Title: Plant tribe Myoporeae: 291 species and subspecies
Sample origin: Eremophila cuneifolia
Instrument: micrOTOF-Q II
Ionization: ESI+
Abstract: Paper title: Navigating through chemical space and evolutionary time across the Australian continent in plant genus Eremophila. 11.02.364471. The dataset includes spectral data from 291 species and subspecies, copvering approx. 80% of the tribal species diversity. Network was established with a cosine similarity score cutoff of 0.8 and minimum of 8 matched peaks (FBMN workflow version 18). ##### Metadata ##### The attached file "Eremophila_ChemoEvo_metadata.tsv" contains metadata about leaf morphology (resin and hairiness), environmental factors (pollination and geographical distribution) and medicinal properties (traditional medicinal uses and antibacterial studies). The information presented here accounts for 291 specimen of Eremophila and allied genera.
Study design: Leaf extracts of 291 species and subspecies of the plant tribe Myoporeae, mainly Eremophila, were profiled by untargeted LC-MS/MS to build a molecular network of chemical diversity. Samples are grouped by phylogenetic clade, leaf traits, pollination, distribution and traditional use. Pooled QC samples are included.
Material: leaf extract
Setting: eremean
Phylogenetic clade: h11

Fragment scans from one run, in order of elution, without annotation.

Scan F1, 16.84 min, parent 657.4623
ion at 149.0584, 13
ion at 255.2136, 22
ion at 257.2265, 14
ion at 273.2214, 42
ion at 301.2176, 40
ion at 302.2191, 11
ion at 303.2311, 26
ion at 603.4417, 27
ion at 604.4390, 20
ion at 621.4523, 100
ion at 622.4561, 46
ion at 639.4594, 49
ion at 640.4669, 27
ion at 657.4694, 22

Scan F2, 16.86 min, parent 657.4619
ion at 149.0569, 16
ion at 255.2128, 18
ion at 273.2222, 34
ion at 285.2180, 17
ion at 301.2157, 49
ion at 302.2252, 16
ion at 303.2342, 20
ion at 603.4395, 27
ion at 604.4361, 19
ion at 621.4510, 100
ion at 622.4525, 42
ion at 639.4656, 44
ion at 640.4637, 18
ion at 657.4711, 24

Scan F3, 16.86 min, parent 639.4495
ion at 127.1099, 12
ion at 145.1028, 16
ion at 149.0574, 18
ion at 255.2085, 22
ion at 257.2291, 21
ion at 273.2193, 31
ion at 275.2345, 17
ion at 285.2228, 18
ion at 301.2181, 26
ion at 303.2313, 21
ion at 603.4504, 14
ion at 621.4555, 100
ion at 622.4545, 49
ion at 623.4577, 17

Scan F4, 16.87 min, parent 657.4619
ion at 149.0595, 21
ion at 255.2112, 36
ion at 257.2267, 20
ion at 273.2213, 48
ion at 285.2188, 18
ion at 301.2170, 55
ion at 303.2278, 19
ion at 603.4450, 29
ion at 604.4476, 20
ion at 621.4517, 100
ion at 622.4552, 61
ion at 639.4535, 65
ion at 640.4731, 30
ion at 657.4700, 30

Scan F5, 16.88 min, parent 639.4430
ion at 127.1123, 11
ion at 131.0845, 12
ion at 149.0585, 15
ion at 255.2098, 12
ion at 257.2248, 17
ion at 273.2210, 33
ion at 285.2341, 13
ion at 301.2194, 22
ion at 303.2306, 32
ion at 603.4290, 15
ion at 604.4468, 11
ion at 621.4474, 100
ion at 622.4597, 44
ion at 623.4443, 16

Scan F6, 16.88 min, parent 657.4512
ion at 145.1004, 12
ion at 149.0614, 16
ion at 255.2150, 26
ion at 273.2227, 39
ion at 285.2190, 23
ion at 301.2147, 51
ion at 303.2294, 17
ion at 319.2301, 11
ion at 603.4345, 25
ion at 604.4373, 12
ion at 621.4456, 100
ion at 622.4537, 55
ion at 639.4556, 37
ion at 640.4530, 22

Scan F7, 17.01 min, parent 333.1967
ion at 71.0474, 7
ion at 127.1126, 22
ion at 128.1109, 4
ion at 147.0438, 4
ion at 173.0595, 8
ion at 173.1021, 6
ion at 175.1139, 4
ion at 187.0743, 4
ion at 188.0839, 9
ion at 213.0862, 6
ion at 227.1989, 3
ion at 297.2002, 11
ion at 315.1947, 100
ion at 316.1999, 23

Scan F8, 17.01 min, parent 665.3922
ion at 127.1079, 5
ion at 205.0968, 4
ion at 273.2309, 4
ion at 315.1945, 100
ion at 316.1992, 10
ion at 317.2536, 3
ion at 333.2071, 11

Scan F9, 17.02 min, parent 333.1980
ion at 71.0489, 11
ion at 127.1125, 27
ion at 147.0406, 4
ion at 147.0788, 5
ion at 159.0802, 5
ion at 173.0607, 5
ion at 187.0754, 9
ion at 188.0827, 7
ion at 189.0934, 6
ion at 213.0872, 3
ion at 241.1203, 5
ion at 297.1859, 5
ion at 315.1953, 100
ion at 316.1973, 30

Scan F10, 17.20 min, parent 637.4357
ion at 105.0688, 13
ion at 131.0842, 28
ion at 145.1007, 34
ion at 199.1495, 15
ion at 255.2091, 39
ion at 256.2138, 11
ion at 273.2211, 99
ion at 274.2257, 28
ion at 301.2183, 47
ion at 302.2167, 13
ion at 319.2300, 14
ion at 619.4316, 100
ion at 620.4395, 55
ion at 637.4390, 18

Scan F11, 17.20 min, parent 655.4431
ion at 145.1006, 32
ion at 199.1495, 22
ion at 255.2110, 55
ion at 273.2234, 77
ion at 274.2219, 16
ion at 301.2161, 65
ion at 302.2224, 18
ion at 319.2245, 14
ion at 619.4349, 100
ion at 620.4454, 48
ion at 621.4346, 15
ion at 637.4509, 24
ion at 638.4540, 14
ion at 655.4507, 41

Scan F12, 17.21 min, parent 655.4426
ion at 131.0879, 13
ion at 145.1005, 11
ion at 199.1472, 12
ion at 255.2110, 44
ion at 273.2214, 88
ion at 274.2248, 12
ion at 301.2157, 44
ion at 302.2183, 11
ion at 319.2299, 13
ion at 619.4372, 100
ion at 620.4360, 39
ion at 621.4349, 8
ion at 637.4443, 27
ion at 638.4480, 14

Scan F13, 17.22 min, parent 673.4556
ion at 145.1029, 11
ion at 199.1451, 9
ion at 255.2123, 21
ion at 273.2226, 58
ion at 274.2266, 14
ion at 299.1994, 20
ion at 300.1963, 8
ion at 301.2178, 70
ion at 302.2193, 16
ion at 317.2228, 10
ion at 319.2304, 20
ion at 619.4357, 100
ion at 620.4327, 40
ion at 621.4492, 11

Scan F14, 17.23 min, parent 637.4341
ion at 131.0844, 12
ion at 143.0862, 7
ion at 145.1015, 20
ion at 171.1162, 7
ion at 199.1478, 12
ion at 255.2096, 36
ion at 273.2209, 80
ion at 274.2260, 15
ion at 301.2159, 40
ion at 302.2163, 8
ion at 619.4354, 100
ion at 620.4379, 35
ion at 621.4369, 8
ion at 637.4369, 9

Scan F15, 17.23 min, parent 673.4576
ion at 131.0847, 9
ion at 145.1029, 11
ion at 199.1446, 6
ion at 255.2095, 31
ion at 256.2129, 9
ion at 273.2203, 66
ion at 274.2234, 15
ion at 299.2039, 13
ion at 301.2176, 57
ion at 302.2221, 15
ion at 319.2247, 17
ion at 619.4357, 100
ion at 620.4367, 51
ion at 621.4529, 7

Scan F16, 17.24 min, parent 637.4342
ion at 127.1112, 7
ion at 131.0850, 17
ion at 143.0889, 8
ion at 145.1010, 22
ion at 185.1336, 7
ion at 199.1466, 10
ion at 255.2108, 38
ion at 273.2217, 83
ion at 274.2243, 17
ion at 301.2157, 44
ion at 302.2202, 7
ion at 319.2245, 7
ion at 619.4351, 100
ion at 620.4326, 41

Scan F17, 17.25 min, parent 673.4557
ion at 131.0860, 11
ion at 145.1014, 9
ion at 199.1450, 6
ion at 255.2081, 30
ion at 256.2136, 6
ion at 273.2226, 66
ion at 274.2252, 16
ion at 299.2040, 9
ion at 301.2164, 56
ion at 302.2202, 17
ion at 319.2221, 16
ion at 619.4375, 100
ion at 620.4343, 44
ion at 621.4495, 13

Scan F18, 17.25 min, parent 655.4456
ion at 131.0850, 17
ion at 145.1015, 16
ion at 199.1474, 9
ion at 255.2112, 43
ion at 256.2148, 11
ion at 273.2213, 85
ion at 274.2266, 16
ion at 301.2150, 52
ion at 302.2178, 11
ion at 619.4335, 100
ion at 620.4409, 36
ion at 637.4455, 37
ion at 638.4424, 18
ion at 655.4551, 42

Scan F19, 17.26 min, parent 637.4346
ion at 109.1015, 9
ion at 131.0861, 19
ion at 145.1015, 22
ion at 199.1476, 14
ion at 255.2119, 40
ion at 256.2151, 9
ion at 273.2216, 78
ion at 274.2257, 12
ion at 301.2159, 40
ion at 302.2203, 9
ion at 619.4331, 100
ion at 620.4354, 46
ion at 621.4379, 12
ion at 637.4352, 13

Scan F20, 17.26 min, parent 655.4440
ion at 131.0851, 16
ion at 145.1013, 16
ion at 199.1479, 10
ion at 255.2107, 44
ion at 256.2148, 9
ion at 273.2216, 67
ion at 274.2262, 11
ion at 301.2141, 48
ion at 302.2217, 9
ion at 319.2248, 10
ion at 619.4380, 100
ion at 620.4365, 33
ion at 637.4459, 34
ion at 638.4406, 13

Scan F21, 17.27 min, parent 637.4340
ion at 131.0857, 18
ion at 145.1002, 20
ion at 159.1157, 9
ion at 199.1478, 13
ion at 255.2110, 43
ion at 256.2194, 9
ion at 273.2202, 81
ion at 274.2267, 17
ion at 301.2155, 46
ion at 302.2219, 9
ion at 319.2274, 8
ion at 619.4326, 100
ion at 620.4366, 44
ion at 621.4343, 8

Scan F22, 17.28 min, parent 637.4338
ion at 131.0859, 21
ion at 145.1022, 24
ion at 171.1156, 12
ion at 199.1507, 17
ion at 255.2108, 44
ion at 256.2134, 11
ion at 273.2211, 87
ion at 274.2255, 16
ion at 301.2151, 54
ion at 302.2183, 12
ion at 619.4366, 100
ion at 620.4396, 49
ion at 621.4403, 11
ion at 637.4414, 19

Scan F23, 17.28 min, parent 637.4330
ion at 131.0844, 15
ion at 145.1025, 19
ion at 159.1147, 8
ion at 199.1496, 15
ion at 255.2106, 43
ion at 256.2126, 7
ion at 273.2212, 76
ion at 274.2240, 17
ion at 301.2161, 46
ion at 302.2169, 11
ion at 319.2248, 8
ion at 619.4353, 100
ion at 620.4388, 42
ion at 621.4482, 8

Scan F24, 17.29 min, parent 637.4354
ion at 131.0857, 21
ion at 145.1010, 23
ion at 171.1168, 7
ion at 199.1476, 17
ion at 255.2122, 43
ion at 256.2165, 8
ion at 273.2227, 66
ion at 274.2260, 15
ion at 301.2149, 52
ion at 302.2189, 11
ion at 319.2254, 7
ion at 619.4337, 100
ion at 620.4377, 42
ion at 621.4549, 6

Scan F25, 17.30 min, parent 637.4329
ion at 131.0855, 22
ion at 145.1010, 25
ion at 149.0572, 7
ion at 199.1491, 14
ion at 255.2135, 37
ion at 273.2227, 73
ion at 274.2240, 15
ion at 301.2144, 46
ion at 302.2242, 11
ion at 319.2257, 9
ion at 619.4338, 100
ion at 620.4338, 56
ion at 621.4441, 9
ion at 637.4385, 13

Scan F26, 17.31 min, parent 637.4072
ion at 131.0865, 19
ion at 143.0838, 14
ion at 145.1012, 25
ion at 199.1491, 17
ion at 255.2128, 54
ion at 256.2140, 14
ion at 273.2197, 100
ion at 274.2211, 21
ion at 301.2152, 62
ion at 302.2229, 11
ion at 319.2292, 8
ion at 619.4364, 99
ion at 620.4380, 47
ion at 621.4364, 8

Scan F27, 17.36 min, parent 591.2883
ion at 233.1510, 6
ion at 238.2356, 8
ion at 255.0680, 100
ion at 255.2171, 11
ion at 256.0656, 18
ion at 302.2126, 8
ion at 347.2479, 5
ion at 571.4250, 6
ion at 573.2784, 6

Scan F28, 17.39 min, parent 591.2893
ion at 127.1141, 3
ion at 145.0998, 4
ion at 185.1264, 3
ion at 187.1446, 3
ion at 215.1501, 4
ion at 255.0642, 100
ion at 255.1377, 5
ion at 255.2152, 9
ion at 256.0725, 11
ion at 257.0706, 3
ion at 273.2201, 13
ion at 301.2193, 8
ion at 302.2174, 3
ion at 342.1780, 3

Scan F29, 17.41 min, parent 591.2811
ion at 143.1035, 4
ion at 255.0663, 100
ion at 255.2233, 4
ion at 256.0689, 27
ion at 273.2162, 16
ion at 273.2927, 4
ion at 275.1855, 4
ion at 301.2150, 5
ion at 335.2185, 5
ion at 383.2942, 4
ion at 555.2638, 4
ion at 555.3289, 4
ion at 573.2671, 4
ion at 573.5158, 4

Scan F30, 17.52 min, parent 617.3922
ion at 109.1005, 12
ion at 127.1109, 12
ion at 131.0897, 10
ion at 245.1587, 21
ion at 255.2102, 34
ion at 273.2206, 67
ion at 274.2241, 16
ion at 283.2108, 19
ion at 301.2172, 100
ion at 302.2146, 22
ion at 319.2265, 30
ion at 329.2109, 11
ion at 347.2190, 16
ion at 365.2359, 10

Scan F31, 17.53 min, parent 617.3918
ion at 127.1095, 10
ion at 145.1013, 10
ion at 159.1149, 10
ion at 189.0916, 13
ion at 245.1523, 26
ion at 255.2159, 22
ion at 256.2143, 12
ion at 273.2190, 79
ion at 301.2159, 100
ion at 302.2177, 30
ion at 319.2251, 14
ion at 329.2019, 12
ion at 347.2196, 12
ion at 365.2295, 18

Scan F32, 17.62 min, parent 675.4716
ion at 255.2180, 14
ion at 257.2292, 12
ion at 273.2224, 46
ion at 274.2252, 13
ion at 285.2157, 11
ion at 301.2176, 45
ion at 303.2319, 36
ion at 319.2377, 12
ion at 603.4225, 23
ion at 603.4669, 20
ion at 604.4388, 10
ion at 621.4524, 100
ion at 622.4550, 48
ion at 623.4517, 14

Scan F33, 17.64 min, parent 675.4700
ion at 255.2124, 15
ion at 257.2266, 14
ion at 273.2202, 39
ion at 274.2243, 8
ion at 275.2313, 12
ion at 285.2216, 14
ion at 301.2144, 45
ion at 303.2301, 17
ion at 319.2265, 11
ion at 603.4440, 18
ion at 604.4355, 12
ion at 621.4531, 100
ion at 622.4500, 49
ion at 623.4725, 8

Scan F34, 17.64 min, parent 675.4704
ion at 255.2095, 14
ion at 257.2247, 17
ion at 273.2220, 32
ion at 274.2246, 8
ion at 275.2401, 8
ion at 285.2221, 12
ion at 301.2170, 41
ion at 302.2209, 8
ion at 303.2346, 20
ion at 319.2247, 9
ion at 603.4380, 19
ion at 621.4507, 100
ion at 622.4539, 45
ion at 623.4564, 9

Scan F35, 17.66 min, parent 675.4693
ion at 255.2135, 15
ion at 257.2276, 12
ion at 273.2213, 31
ion at 285.2187, 10
ion at 301.2151, 44
ion at 302.2200, 10
ion at 303.2341, 19
ion at 319.2275, 11
ion at 603.4431, 16
ion at 604.4401, 9
ion at 621.4515, 100
ion at 622.4540, 43
ion at 623.4608, 8
ion at 639.4670, 9

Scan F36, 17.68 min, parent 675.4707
ion at 145.1023, 7
ion at 255.2133, 12
ion at 257.2273, 9
ion at 273.2196, 28
ion at 285.2186, 8
ion at 301.2156, 31
ion at 302.2195, 10
ion at 303.2322, 17
ion at 319.2275, 12
ion at 603.4313, 15
ion at 604.4413, 10
ion at 621.4524, 100
ion at 622.4525, 38
ion at 623.4661, 7

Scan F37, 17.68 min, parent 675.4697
ion at 255.2115, 13
ion at 257.2260, 9
ion at 273.2213, 31
ion at 274.2250, 6
ion at 275.2386, 6
ion at 285.2236, 12
ion at 301.2145, 42
ion at 303.2310, 17
ion at 319.2240, 8
ion at 603.4410, 19
ion at 604.4420, 7
ion at 621.4500, 100
ion at 622.4559, 40
ion at 623.4679, 8

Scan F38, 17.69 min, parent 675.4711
ion at 145.1000, 7
ion at 255.2100, 13
ion at 273.2203, 33
ion at 274.2236, 8
ion at 275.2384, 7
ion at 285.2229, 12
ion at 301.2175, 35
ion at 302.2138, 9
ion at 303.2294, 18
ion at 319.2210, 9
ion at 603.4446, 15
ion at 621.4485, 100
ion at 622.4540, 45
ion at 623.4597, 8

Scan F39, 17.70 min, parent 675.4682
ion at 255.2085, 21
ion at 257.2269, 13
ion at 273.2213, 32
ion at 274.2223, 9
ion at 285.2186, 13
ion at 301.2169, 40
ion at 302.2137, 10
ion at 303.2342, 18
ion at 319.2273, 10
ion at 603.4373, 18
ion at 604.4417, 11
ion at 621.4496, 100
ion at 622.4520, 42
ion at 623.4523, 13

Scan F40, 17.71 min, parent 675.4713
ion at 255.2102, 24
ion at 257.2249, 9
ion at 273.2213, 33
ion at 274.2266, 8
ion at 285.2225, 11
ion at 301.2177, 41
ion at 302.2206, 10
ion at 303.2315, 18
ion at 319.2257, 10
ion at 603.4391, 20
ion at 604.4432, 9
ion at 621.4489, 100
ion at 622.4528, 49
ion at 623.4677, 10

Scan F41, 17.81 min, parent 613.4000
ion at 131.0905, 9
ion at 145.1009, 16
ion at 255.2123, 31
ion at 256.2139, 7
ion at 259.1664, 20
ion at 260.1690, 7
ion at 273.2213, 70
ion at 274.2208, 24
ion at 274.2676, 7
ion at 301.2158, 100
ion at 302.2222, 15
ion at 319.2234, 27
ion at 320.2312, 8
ion at 613.4085, 11

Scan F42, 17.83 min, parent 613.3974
ion at 131.0852, 11
ion at 145.1017, 14
ion at 255.2105, 35
ion at 256.2132, 8
ion at 259.1690, 28
ion at 260.1738, 6
ion at 273.2227, 100
ion at 274.2235, 18
ion at 277.1795, 6
ion at 301.2162, 100
ion at 302.2205, 22
ion at 319.2266, 30
ion at 320.2295, 10
ion at 613.4045, 11

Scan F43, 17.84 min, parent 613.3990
ion at 127.1122, 12
ion at 131.0871, 8
ion at 145.1006, 11
ion at 171.1174, 8
ion at 187.1464, 7
ion at 199.1447, 10
ion at 255.2100, 36
ion at 259.1678, 19
ion at 273.2196, 100
ion at 274.2250, 16
ion at 301.2168, 92
ion at 302.2169, 19
ion at 319.2255, 30
ion at 320.2345, 7

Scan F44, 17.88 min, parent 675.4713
ion at 149.0569, 8
ion at 255.2137, 15
ion at 273.2178, 27
ion at 275.2350, 9
ion at 285.2274, 7
ion at 301.2172, 31
ion at 302.2219, 8
ion at 303.2286, 16
ion at 319.2236, 10
ion at 603.4365, 17
ion at 621.4512, 100
ion at 622.4498, 39
ion at 623.4641, 9
ion at 639.4652, 13

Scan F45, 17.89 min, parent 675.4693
ion at 255.2223, 12
ion at 257.2237, 13
ion at 273.2219, 33
ion at 274.2258, 8
ion at 275.2421, 8
ion at 301.2175, 42
ion at 302.2183, 11
ion at 303.2349, 23
ion at 319.2250, 9
ion at 603.4449, 23
ion at 604.4326, 9
ion at 621.4531, 100
ion at 622.4623, 42
ion at 623.4525, 13

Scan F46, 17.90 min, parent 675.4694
ion at 255.2083, 17
ion at 257.2263, 11
ion at 273.2250, 25
ion at 274.2206, 10
ion at 275.2332, 11
ion at 285.2136, 8
ion at 301.2194, 29
ion at 303.2298, 24
ion at 319.2239, 12
ion at 603.4374, 17
ion at 604.4380, 12
ion at 621.4474, 100
ion at 622.4543, 37
ion at 623.4509, 10

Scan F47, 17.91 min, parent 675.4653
ion at 149.0597, 11
ion at 255.2128, 18
ion at 257.2229, 12
ion at 273.2193, 44
ion at 275.2307, 14
ion at 285.2230, 9
ion at 301.2147, 50
ion at 303.2283, 20
ion at 319.2259, 16
ion at 603.4415, 20
ion at 604.4360, 13
ion at 621.4504, 100
ion at 622.4606, 45
ion at 639.4742, 9

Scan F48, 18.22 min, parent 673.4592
ion at 131.0862, 12
ion at 145.1018, 11
ion at 255.2082, 39
ion at 256.2209, 9
ion at 273.2237, 51
ion at 274.2233, 16
ion at 301.2183, 63
ion at 302.2224, 12
ion at 319.2274, 20
ion at 617.4285, 13
ion at 618.4420, 14
ion at 619.4363, 100
ion at 620.4357, 44
ion at 621.4388, 10

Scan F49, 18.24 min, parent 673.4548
ion at 131.0842, 6
ion at 145.1003, 8
ion at 255.2088, 26
ion at 256.2164, 6
ion at 273.2221, 57
ion at 274.2242, 15
ion at 299.2067, 5
ion at 301.2153, 47
ion at 302.2179, 8
ion at 319.2256, 22
ion at 320.2276, 7
ion at 619.4362, 100
ion at 620.4413, 31
ion at 621.4339, 15

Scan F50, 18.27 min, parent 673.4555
ion at 131.0858, 10
ion at 145.1001, 9
ion at 199.1492, 7
ion at 255.2088, 23
ion at 256.2091, 7
ion at 273.2212, 51
ion at 274.2231, 10
ion at 301.2167, 52
ion at 302.2203, 13
ion at 319.2281, 18
ion at 619.4335, 100
ion at 620.4366, 45
ion at 621.4432, 8
ion at 637.4401, 5

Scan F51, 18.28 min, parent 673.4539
ion at 131.0855, 6
ion at 145.1029, 8
ion at 199.1470, 6
ion at 255.2093, 31
ion at 256.2124, 5
ion at 273.2201, 52
ion at 274.2241, 11
ion at 301.2149, 51
ion at 302.2198, 9
ion at 319.2268, 16
ion at 320.2288, 4
ion at 619.4340, 100
ion at 620.4413, 40
ion at 621.4404, 7

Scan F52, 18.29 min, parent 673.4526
ion at 131.0856, 7
ion at 145.1006, 7
ion at 255.2099, 25
ion at 256.2154, 5
ion at 273.2203, 56
ion at 274.2231, 11
ion at 301.2169, 47
ion at 302.2178, 11
ion at 319.2281, 21
ion at 320.2297, 4
ion at 619.4352, 100
ion at 620.4362, 45
ion at 621.4391, 9
ion at 637.4419, 4

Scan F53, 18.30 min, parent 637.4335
ion at 105.0711, 10
ion at 131.0878, 22
ion at 145.1008, 20
ion at 159.1144, 11
ion at 255.2121, 57
ion at 256.2263, 11
ion at 273.2200, 67
ion at 274.2205, 12
ion at 301.2137, 36
ion at 302.2174, 10
ion at 319.2221, 11
ion at 619.4258, 100
ion at 620.4394, 33
ion at 621.4390, 15

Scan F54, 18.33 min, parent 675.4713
ion at 131.0853, 7
ion at 145.0995, 13
ion at 255.2093, 28
ion at 256.2155, 10
ion at 273.2216, 81
ion at 274.2241, 19
ion at 301.2148, 100
ion at 302.2186, 29
ion at 303.2292, 10
ion at 319.2238, 44
ion at 320.2287, 13
ion at 619.4362, 59
ion at 620.4347, 67
ion at 621.4360, 16

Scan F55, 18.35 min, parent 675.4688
ion at 131.0847, 17
ion at 145.1013, 9
ion at 199.1472, 10
ion at 255.2110, 31
ion at 273.2213, 89
ion at 274.2237, 20
ion at 301.2157, 100
ion at 302.2194, 29
ion at 303.2290, 12
ion at 319.2268, 50
ion at 320.2289, 9
ion at 619.4280, 47
ion at 620.4332, 49
ion at 621.4459, 10

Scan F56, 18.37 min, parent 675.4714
ion at 127.1132, 9
ion at 131.0849, 9
ion at 145.1010, 11
ion at 255.2122, 28
ion at 273.2212, 71
ion at 274.2246, 20
ion at 301.2139, 100
ion at 302.2221, 35
ion at 303.2288, 19
ion at 319.2262, 50
ion at 320.2315, 14
ion at 619.4379, 53
ion at 620.4395, 43
ion at 621.4421, 15

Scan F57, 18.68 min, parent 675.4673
ion at 127.1141, 8
ion at 145.1030, 7
ion at 255.2144, 16
ion at 257.2217, 8
ion at 273.2186, 50
ion at 274.2256, 7
ion at 275.2277, 8
ion at 285.2229, 9
ion at 299.1990, 14
ion at 301.2134, 100
ion at 302.2173, 20
ion at 303.2288, 30
ion at 319.2236, 60
ion at 320.2350, 7

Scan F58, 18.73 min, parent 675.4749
ion at 127.1119, 6
ion at 163.1277, 6
ion at 255.2115, 21
ion at 273.2192, 43
ion at 274.2233, 20
ion at 275.2319, 8
ion at 285.2273, 10
ion at 301.2144, 100
ion at 301.2931, 7
ion at 302.2192, 24
ion at 303.2313, 12
ion at 319.2272, 46
ion at 320.2226, 17
ion at 321.2361, 11

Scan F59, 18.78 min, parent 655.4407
ion at 131.0897, 15
ion at 145.0998, 15
ion at 157.0969, 12
ion at 187.1471, 15
ion at 199.1509, 19
ion at 255.2103, 51
ion at 273.2221, 96
ion at 274.2221, 20
ion at 283.2084, 12
ion at 301.2168, 52
ion at 303.1867, 12
ion at 319.2180, 33
ion at 637.4457, 100
ion at 638.4437, 42

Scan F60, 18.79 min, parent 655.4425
ion at 95.0832, 7
ion at 131.0860, 10
ion at 187.1496, 12
ion at 199.1479, 9
ion at 255.2074, 23
ion at 256.2179, 10
ion at 273.2200, 40
ion at 274.2195, 9
ion at 301.2127, 34
ion at 302.2167, 8
ion at 319.2265, 18
ion at 637.4385, 68
ion at 638.4462, 24
ion at 655.4512, 100

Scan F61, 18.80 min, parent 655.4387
ion at 95.0918, 13
ion at 131.0822, 11
ion at 145.1011, 23
ion at 185.1402, 15
ion at 233.1533, 9
ion at 255.2074, 26
ion at 273.2182, 58
ion at 274.2245, 14
ion at 301.2159, 47
ion at 302.2012, 9
ion at 303.2245, 8
ion at 319.2349, 17
ion at 637.4402, 100
ion at 638.4563, 42

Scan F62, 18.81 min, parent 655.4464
ion at 127.1102, 13
ion at 131.0850, 16
ion at 145.1050, 26
ion at 199.1497, 13
ion at 255.2142, 42
ion at 273.2235, 54
ion at 299.1981, 14
ion at 301.2148, 45
ion at 302.2178, 12
ion at 319.2297, 15
ion at 617.4346, 12
ion at 637.4457, 100
ion at 638.4520, 61
ion at 639.4477, 13

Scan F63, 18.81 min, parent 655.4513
ion at 105.0943, 8
ion at 111.1146, 9
ion at 143.0827, 9
ion at 159.1209, 8
ion at 199.1447, 7
ion at 255.2101, 17
ion at 273.2250, 22
ion at 285.2223, 9
ion at 301.2161, 33
ion at 302.2158, 7
ion at 319.2229, 20
ion at 637.4447, 77
ion at 638.4539, 34
ion at 655.4541, 100

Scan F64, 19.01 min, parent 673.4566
ion at 131.0847, 6
ion at 145.0990, 6
ion at 187.1452, 3
ion at 199.1521, 4
ion at 255.2134, 17
ion at 256.2140, 6
ion at 273.2217, 63
ion at 274.2203, 14
ion at 299.2027, 4
ion at 301.2129, 100
ion at 302.2217, 16
ion at 317.2056, 4
ion at 319.2272, 57
ion at 320.2323, 11

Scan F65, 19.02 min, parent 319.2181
ion at 69.0677, 18
ion at 71.0489, 17
ion at 91.0546, 23
ion at 105.0695, 100
ion at 109.1011, 24
ion at 127.1128, 28
ion at 131.0862, 48
ion at 133.1019, 48
ion at 143.0863, 46
ion at 145.1012, 60
ion at 157.1010, 42
ion at 159.1177, 20
ion at 171.1162, 29
ion at 187.1476, 70

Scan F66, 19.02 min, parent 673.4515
ion at 127.1082, 5
ion at 145.1048, 4
ion at 159.1174, 5
ion at 187.1448, 6
ion at 255.2106, 24
ion at 256.2079, 6
ion at 273.2206, 69
ion at 274.2283, 13
ion at 299.1915, 4
ion at 301.2147, 100
ion at 302.2188, 29
ion at 319.2248, 61
ion at 320.2335, 9
ion at 337.2264, 6

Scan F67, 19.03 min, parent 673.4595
ion at 131.0850, 3
ion at 145.1027, 6
ion at 157.1015, 3
ion at 187.1482, 4
ion at 255.2130, 16
ion at 256.2136, 5
ion at 273.2211, 61
ion at 274.2234, 11
ion at 301.2151, 100
ion at 302.2201, 17
ion at 303.2158, 5
ion at 319.2271, 69
ion at 320.2283, 10
ion at 337.2444, 5

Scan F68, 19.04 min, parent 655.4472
ion at 125.1336, 7
ion at 127.1091, 8
ion at 131.0880, 6
ion at 145.1004, 13
ion at 199.1465, 7
ion at 255.2101, 43
ion at 256.2134, 7
ion at 273.2235, 78
ion at 274.2278, 17
ion at 275.2342, 7
ion at 301.2173, 100
ion at 302.2202, 19
ion at 319.2260, 62
ion at 320.2269, 17

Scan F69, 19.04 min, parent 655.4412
ion at 131.0849, 6
ion at 145.1029, 7
ion at 187.1447, 4
ion at 199.1521, 7
ion at 255.2112, 31
ion at 256.2166, 10
ion at 273.2226, 100
ion at 274.2246, 26
ion at 285.2027, 4
ion at 301.2162, 74
ion at 302.2209, 24
ion at 319.2261, 50
ion at 320.2307, 14
ion at 337.2419, 6

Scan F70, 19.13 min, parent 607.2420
ion at 195.1796, 79
ion at 275.1333, 91
ion at 289.1389, 78
ion at 341.1548, 78
ion at 579.2681, 100

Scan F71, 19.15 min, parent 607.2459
ion at 145.1060, 4
ion at 157.0939, 4
ion at 159.1270, 5
ion at 273.1761, 4
ion at 547.2195, 7
ion at 579.2482, 5
ion at 607.2540, 100

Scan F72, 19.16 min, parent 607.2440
ion at 127.1249, 69
ion at 187.1053, 71
ion at 527.4326, 77
ion at 547.2356, 100
ion at 548.2217, 97

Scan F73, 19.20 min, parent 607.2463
ion at 127.1221, 3
ion at 185.1256, 3
ion at 283.2141, 3
ion at 547.2337, 3
ion at 579.2567, 5
ion at 607.2545, 100

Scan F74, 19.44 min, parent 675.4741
ion at 191.1051, 10
ion at 255.2161, 12
ion at 257.2267, 18
ion at 273.2213, 59
ion at 274.2255, 16
ion at 275.2362, 29
ion at 285.2163, 18
ion at 285.2456, 18
ion at 301.2166, 100
ion at 302.2186, 18
ion at 303.2316, 78
ion at 304.2409, 11
ion at 319.2267, 38
ion at 321.2364, 18

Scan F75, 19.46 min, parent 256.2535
ion at 67.0546, 11
ion at 71.0521, 15
ion at 71.0851, 13
ion at 74.0592, 31
ion at 81.0665, 11
ion at 88.0748, 100
ion at 97.0645, 11
ion at 100.0754, 9
ion at 100.0986, 11
ion at 102.0911, 69
ion at 109.1026, 11
ion at 116.1108, 19
ion at 157.0991, 9
ion at 199.1589, 8

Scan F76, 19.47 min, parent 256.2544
ion at 69.0684, 7
ion at 71.0848, 10
ion at 74.0602, 22
ion at 83.0870, 17
ion at 85.0997, 6
ion at 88.0759, 100
ion at 89.0800, 7
ion at 95.0835, 8
ion at 100.0772, 6
ion at 102.0921, 61
ion at 116.1066, 12
ion at 130.1205, 7
ion at 138.1275, 6
ion at 144.1373, 5

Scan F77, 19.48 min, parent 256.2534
ion at 69.0688, 13
ion at 71.0863, 12
ion at 74.0615, 23
ion at 81.0709, 9
ion at 83.0843, 12
ion at 85.0626, 8
ion at 86.0591, 8
ion at 88.0756, 100
ion at 89.0770, 10
ion at 100.0730, 11
ion at 102.0907, 52
ion at 111.0826, 7
ion at 116.1074, 10
ion at 200.1990, 9

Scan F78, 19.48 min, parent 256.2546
ion at 69.0686, 22
ion at 71.0484, 6
ion at 71.0870, 13
ion at 74.0590, 27
ion at 83.0885, 11
ion at 86.0596, 12
ion at 88.0752, 100
ion at 89.0787, 8
ion at 95.0826, 7
ion at 102.0892, 59
ion at 114.0914, 10
ion at 116.1070, 18
ion at 130.1196, 8
ion at 144.1373, 8

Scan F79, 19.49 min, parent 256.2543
ion at 69.0691, 19
ion at 71.0855, 17
ion at 74.0583, 27
ion at 81.0710, 7
ion at 83.0478, 5
ion at 83.0842, 16
ion at 88.0760, 100
ion at 97.1005, 10
ion at 102.0912, 46
ion at 103.0975, 8
ion at 109.1037, 5
ion at 116.1090, 15
ion at 130.1239, 8
ion at 143.0871, 6

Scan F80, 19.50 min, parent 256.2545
ion at 69.0702, 17
ion at 71.0472, 6
ion at 71.0854, 19
ion at 74.0599, 21
ion at 83.0848, 19
ion at 85.0995, 7
ion at 88.0750, 100
ion at 95.0859, 5
ion at 97.1005, 8
ion at 100.0763, 6
ion at 102.0918, 62
ion at 116.1089, 24
ion at 143.0832, 6
ion at 172.1673, 6

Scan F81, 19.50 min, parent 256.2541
ion at 69.0693, 21
ion at 71.0481, 7
ion at 71.0837, 18
ion at 74.0595, 34
ion at 83.0869, 12
ion at 85.0990, 8
ion at 88.0752, 100
ion at 100.0754, 10
ion at 102.0930, 78
ion at 109.0999, 12
ion at 116.1058, 23
ion at 130.1218, 15
ion at 144.1336, 10
ion at 172.1698, 7

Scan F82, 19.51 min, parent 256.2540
ion at 69.0709, 11
ion at 71.0844, 23
ion at 74.0607, 32
ion at 81.0669, 7
ion at 83.0864, 10
ion at 85.1003, 15
ion at 88.0755, 100
ion at 89.0805, 8
ion at 95.0831, 13
ion at 100.0776, 8
ion at 102.0915, 83
ion at 112.1079, 6
ion at 116.1108, 9
ion at 130.1264, 10

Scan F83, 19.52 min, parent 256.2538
ion at 69.0685, 19
ion at 71.0858, 7
ion at 74.0599, 24
ion at 83.0863, 9
ion at 85.1014, 9
ion at 88.0747, 100
ion at 97.0988, 12
ion at 100.0753, 9
ion at 102.0919, 60
ion at 109.1039, 7
ion at 111.1141, 8
ion at 116.1088, 25
ion at 130.1200, 9
ion at 200.2003, 8

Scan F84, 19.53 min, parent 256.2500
ion at 69.0710, 12
ion at 71.0845, 14
ion at 72.0784, 6
ion at 74.0615, 19
ion at 83.0859, 11
ion at 85.1014, 13
ion at 88.0749, 100
ion at 89.0737, 8
ion at 97.0643, 9
ion at 97.1014, 7
ion at 100.0749, 6
ion at 102.0908, 45
ion at 116.1058, 15
ion at 130.1219, 6

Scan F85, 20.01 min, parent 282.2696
ion at 69.0700, 100
ion at 71.0842, 41
ion at 81.0704, 29
ion at 83.0846, 85
ion at 95.0873, 39
ion at 97.0651, 29
ion at 97.1010, 73
ion at 100.0749, 42
ion at 107.0857, 24
ion at 109.1032, 19
ion at 111.0807, 18
ion at 111.1171, 17
ion at 114.0901, 30
ion at 121.1003, 25

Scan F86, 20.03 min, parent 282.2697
ion at 69.0694, 87
ion at 71.0850, 29
ion at 81.0695, 32
ion at 83.0852, 100
ion at 93.0705, 24
ion at 95.0862, 36
ion at 97.0641, 34
ion at 97.1009, 71
ion at 100.0761, 35
ion at 107.0849, 21
ion at 109.1003, 24
ion at 111.1187, 21
ion at 114.0904, 27
ion at 121.1005, 27

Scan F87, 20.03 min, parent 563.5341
ion at 81.0675, 5
ion at 83.0866, 3
ion at 95.0814, 4
ion at 135.1192, 6
ion at 149.1307, 4
ion at 247.2379, 12
ion at 265.2527, 18
ion at 266.2490, 5
ion at 282.2780, 100
ion at 283.2785, 26
ion at 284.2604, 4

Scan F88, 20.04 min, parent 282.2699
ion at 67.0538, 19
ion at 69.0693, 100
ion at 71.0854, 33
ion at 81.0690, 32
ion at 83.0852, 94
ion at 86.0592, 20
ion at 93.0685, 24
ion at 95.0861, 33
ion at 97.0636, 25
ion at 97.1021, 67
ion at 100.0752, 31
ion at 111.1157, 25
ion at 114.0903, 24
ion at 135.1178, 23

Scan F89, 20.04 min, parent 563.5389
ion at 83.0838, 3
ion at 95.0845, 3
ion at 109.0994, 4
ion at 111.1182, 3
ion at 121.1068, 4
ion at 156.1366, 3
ion at 169.1675, 3
ion at 177.1613, 3
ion at 198.1991, 3
ion at 247.2383, 9
ion at 265.2490, 15
ion at 267.2538, 3
ion at 282.2792, 100
ion at 283.2856, 16

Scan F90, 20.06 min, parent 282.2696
ion at 69.0696, 100
ion at 71.0849, 30
ion at 81.0699, 43
ion at 83.0852, 96
ion at 86.0595, 25
ion at 93.0700, 32
ion at 95.0859, 34
ion at 97.0638, 32
ion at 97.1011, 66
ion at 100.0754, 38
ion at 107.0859, 29
ion at 111.0795, 24
ion at 114.0937, 27
ion at 121.1008, 28

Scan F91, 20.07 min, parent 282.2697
ion at 69.0692, 93
ion at 71.0859, 28
ion at 81.0693, 34
ion at 83.0848, 100
ion at 93.0693, 19
ion at 95.0856, 31
ion at 97.0641, 22
ion at 97.1006, 79
ion at 100.0762, 28
ion at 107.0862, 24
ion at 111.0803, 19
ion at 111.1175, 18
ion at 114.0903, 25
ion at 121.1010, 22
